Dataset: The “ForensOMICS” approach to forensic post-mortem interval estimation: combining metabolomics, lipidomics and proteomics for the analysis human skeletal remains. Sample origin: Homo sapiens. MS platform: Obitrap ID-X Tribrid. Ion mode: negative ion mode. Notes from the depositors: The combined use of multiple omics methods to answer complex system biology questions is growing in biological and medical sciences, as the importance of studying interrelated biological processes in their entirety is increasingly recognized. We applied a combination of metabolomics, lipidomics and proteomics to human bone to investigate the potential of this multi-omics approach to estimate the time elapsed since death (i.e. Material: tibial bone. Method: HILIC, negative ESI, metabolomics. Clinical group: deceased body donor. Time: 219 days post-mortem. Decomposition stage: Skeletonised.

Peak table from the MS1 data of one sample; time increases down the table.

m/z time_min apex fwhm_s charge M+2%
753.527 4.91 4.3e5 7 1 49
439.413 4.91 3.4e5 7 1 -
877.533 4.91 2.5e5 7 1 22
1101.636 4.91 2.0e5 7 1 64
637.429 4.93 1.8e5 7 1 10
1089.663 4.95 1.8e5 8 - -
1093.667 4.98 3.9e5 8 1 79
1068.655 4.99 4.7e5 9 - -
1077.681 4.99 3.1e5 9 - -
824.562 4.99 2.7e5 7 1 -
1070.654 4.99 1.7e5 9 1 -
653.508 4.99 6.2e5 7 1 11
1069.653 5.01 3.7e5 9 - -
719.484 5.01 2.2e5 7 1 -
1078.684 5.01 1.9e5 10 1 -
1067.652 5.02 7.4e5 9 - -
707.484 5.09 2.4e5 8 1 11
751.556 5.14 1.3e6 7 1 13
741.528 5.14 7.5e5 7 1 39
1116.655 5.14 1.7e5 9 - -
777.572 5.15 3.1e6 10 1 14
768.546 5.15 1.1e6 10 1 30
865.533 5.15 3.3e5 8 1 28
744.526 5.15 2.6e5 7 1 10
816.582 5.15 2.5e5 9 - -
819.543 5.15 2.2e5 8 1 13
1125.681 5.15 1.7e5 9 1 23
794.562 5.16 6.5e5 11 1 -
891.548 5.17 9.0e5 10 1 22
845.558 5.17 6.0e5 9 1 -
877.212 5.19 1.2e6 6 1 66
465.429 5.19 4.6e5 9 1 -
867.183 5.19 2.8e5 5 1 74
767.543 5.20 1.7e6 10 - -
894.202 5.20 3.5e5 6 1 73
1115.652 5.20 2.1e5 10 - -
566.476 5.23 3.3e5 7 1 9
1049.719 5.24 4.4e5 8 1 25
1039.690 5.24 2.9e5 7 1 59
491.445 5.28 7.2e5 7 1 7
1023.703 5.28 3.7e5 6 1 20
1077.661 5.28 2.5e5 6 1 27
1013.674 5.28 2.3e5 7 1 44
1091.695 5.28 2.1e5 7 1 -
1081.668 5.29 3.8e5 7 1 62
719.532 5.29 3.6e5 6 1 11
803.587 5.31 3.1e5 8 - -
621.434 5.37 3.6e5 6 1 -
804.587 5.38 1.8e5 11 1 -
611.397 5.39 4.2e5 6 1 -
765.572 5.40 2.0e6 6 1 13
755.543 5.40 1.0e6 7 1 39
879.548 5.40 5.6e5 6 1 21
834.562 5.41 1.6e5 7 1 -
791.587 5.43 5.8e6 8 1 13
781.559 5.43 3.0e6 8 1 40
905.564 5.43 1.5e6 8 1 22
808.577 5.43 1.0e6 8 1 -
859.574 5.43 9.7e5 8 1 15
830.598 5.43 3.6e5 9 1 20
833.558 5.43 3.5e5 6 - -
745.580 5.43 2.1e5 7 1 13
745.546 5.43 1.6e5 7 1 14
749.542 5.49 2.5e5 6 1 17
561.453 5.50 4.2e5 5 1 9
446.374 5.50 1.9e5 6 1 -
628.495 5.51 2.0e5 6 1 12
817.603 5.56 4.3e5 7 1 16
639.529 5.57 3.3e5 6 1 9
807.574 5.57 2.4e5 7 - -
721.500 5.62 2.0e5 8 1 14
568.456 5.67 6.3e5 6 1 7
558.427 5.67 4.1e5 6 1 32
585.446 5.67 2.7e5 5 1 8
660.458 5.68 5.6e5 7 1 13
588.482 5.69 4.6e5 6 1 8
686.474 5.69 3.5e5 7 1 12
753.526 5.69 2.4e5 6 1 -
578.453 5.72 2.6e5 6 - -
572.429 5.80 2.3e6 6 1 9
909.575 5.80 2.9e5 8 1 16
835.530 5.85 2.7e5 6 1 -
733.547 5.88 4.4e5 6 1 12
575.469 5.88 2.1e5 6 1 8
1081.668 5.91 2.4e5 7 1 -
643.440 5.94 1.6e5 6 1 -
805.604 5.98 3.2e5 7 1 15
674.474 5.98 2.9e5 8 1 -
795.574 5.99 1.7e5 6 1 43
582.471 6.02 1.7e5 6 1 -
823.530 6.02 1.7e5 6 1 14
791.587 6.06 8.2e5 6 1 14
781.558 6.06 4.9e5 6 1 39
763.559 6.06 4.7e5 6 1 -
905.564 6.06 1.9e5 6 1 28
765.570 6.07 1.9e5 7 - -
747.515 6.11 5.5e5 7 1 13
773.530 6.12 4.6e5 8 1 16
467.445 6.13 1.6e6 6 1 6
1095.683 6.14 2.5e5 8 1 53
951.230 6.15 1.2e6 6 1 79
968.220 6.16 3.3e5 5 1 71
941.201 6.16 2.6e5 6 1 109
849.546 6.16 2.1e5 8 1 15
540.461 6.22 1.7e5 6 1 9
662.474 6.26 3.3e5 6 1 13
919.579 6.27 8.7e5 8 1 26
873.590 6.27 6.0e5 8 1 19
822.593 6.27 5.5e5 9 1 17
570.471 6.28 2.4e5 6 1 -
805.603 6.29 4.2e6 8 1 16
795.574 6.29 2.1e6 8 1 41
844.613 6.29 2.8e5 8 1 17
752.529 6.29 2.0e5 7 - -
769.558 6.31 2.8e5 7 1 43
772.555 6.32 1.2e6 6 1 14
779.587 6.32 5.6e5 7 1 16
840.541 6.32 1.9e5 6 1 14
762.526 6.33 2.8e5 6 1 39
459.346 6.36 3.3e5 5 1 4
991.577 6.36 2.1e5 6 1 14
493.460 6.36 1.1e6 9 1 7
923.591 6.36 1.0e6 7 1 20
837.546 6.39 2.1e5 11 1 15
635.450 6.40 1.8e5 6 1 -
586.503 6.43 2.9e5 6 1 8
831.618 6.43 2.4e5 7 1 15
576.474 6.43 1.7e5 5 1 37
1173.756 6.44 9.3e5 5 1 -
883.537 6.44 2.7e5 6 1 16
747.563 6.45 4.7e6 6 1 12
815.550 6.45 6.4e5 6 1 14
1175.770 6.51 5.7e5 7 1 31
809.590 6.52 3.4e6 7 1 42
887.605 6.52 8.8e5 7 1 16
858.629 6.52 4.5e5 7 1 18
773.611 6.52 3.0e5 6 1 14
519.476 6.52 2.0e5 22 - -
819.618 6.53 8.0e6 7 1 15
933.595 6.53 1.1e6 7 1 24
836.608 6.53 8.1e5 7 1 14
793.603 6.55 9.5e5 6 1 14
783.574 6.55 4.3e5 6 1 39
623.534 6.58 4.6e5 6 1 11
907.579 6.58 1.9e5 6 1 23
845.634 6.64 2.3e5 7 1 19
688.489 6.71 8.8e5 6 1 12
660.529 6.71 2.7e5 5 1 11
696.506 6.71 2.1e5 7 1 41
714.504 6.74 6.8e5 6 1 12
554.476 6.77 1.0e6 6 1 -
705.552 6.77 1.0e6 5 1 10
544.448 6.77 5.2e5 5 1 34
596.487 6.77 3.9e5 5 - -
571.467 6.77 3.7e5 5 1 -
586.458 6.77 2.3e5 5 1 22
668.454 6.77 2.2e5 5 1 21
600.518 6.79 5.7e5 6 1 9
590.489 6.79 3.2e5 6 1 38
584.487 6.80 2.8e5 6 1 9
744.560 6.80 2.6e5 6 1 16
606.484 6.80 2.3e5 6 1 37
574.458 6.80 1.8e5 6 1 39
616.513 6.81 4.1e5 6 1 21
749.578 6.82 5.7e5 6 1 14
937.606 6.85 1.2e6 6 1 16
1005.593 6.85 2.2e5 6 1 24
580.492 6.87 4.5e5 6 1 8
623.534 6.88 4.9e5 6 1 13
570.463 6.88 2.6e5 6 - -
597.483 6.88 1.7e5 6 1 -
593.440 6.88 1.7e5 5 1 11
918.667 6.90 2.4e5 5 1 24
962.692 6.93 1.7e5 5 1 25
676.489 6.94 1.7e5 6 1 -
1017.218 6.95 2.8e5 6 1 45
1015.220 6.95 2.3e5 6 1 -
1025.248 6.96 1.2e6 5 1 90
1042.238 6.96 2.3e5 5 1 91
761.578 6.97 4.8e5 5 1 -
618.471 6.97 2.4e5 6 1 10
649.550 6.97 2.1e5 7 1 -
851.561 7.03 1.2e6 5 1 15
702.505 7.03 3.2e5 7 1 12
612.518 7.08 2.1e5 8 1 10
674.545 7.08 1.8e5 6 1 -
610.502 7.09 3.3e5 5 1 -
600.474 7.09 2.0e5 6 1 -
643.549 7.10 1.9e5 5 1 11
633.555 7.12 4.4e5 6 1 11
632.498 7.13 4.4e5 7 1 -
616.350 7.13 3.1e5 77 - -
659.399 7.13 3.0e5 68 1 15
556.492 7.13 2.3e5 6 1 -
569.334 7.13 1.7e5 10 1 20
491.357 7.15 7.3e6 59 1 8
450.313 7.15 7.8e5 77 - -
641.374 7.15 2.9e5 54 - -
658.397 7.16 5.8e5 73 - -
600.518 7.18 2.7e5 10 1 9
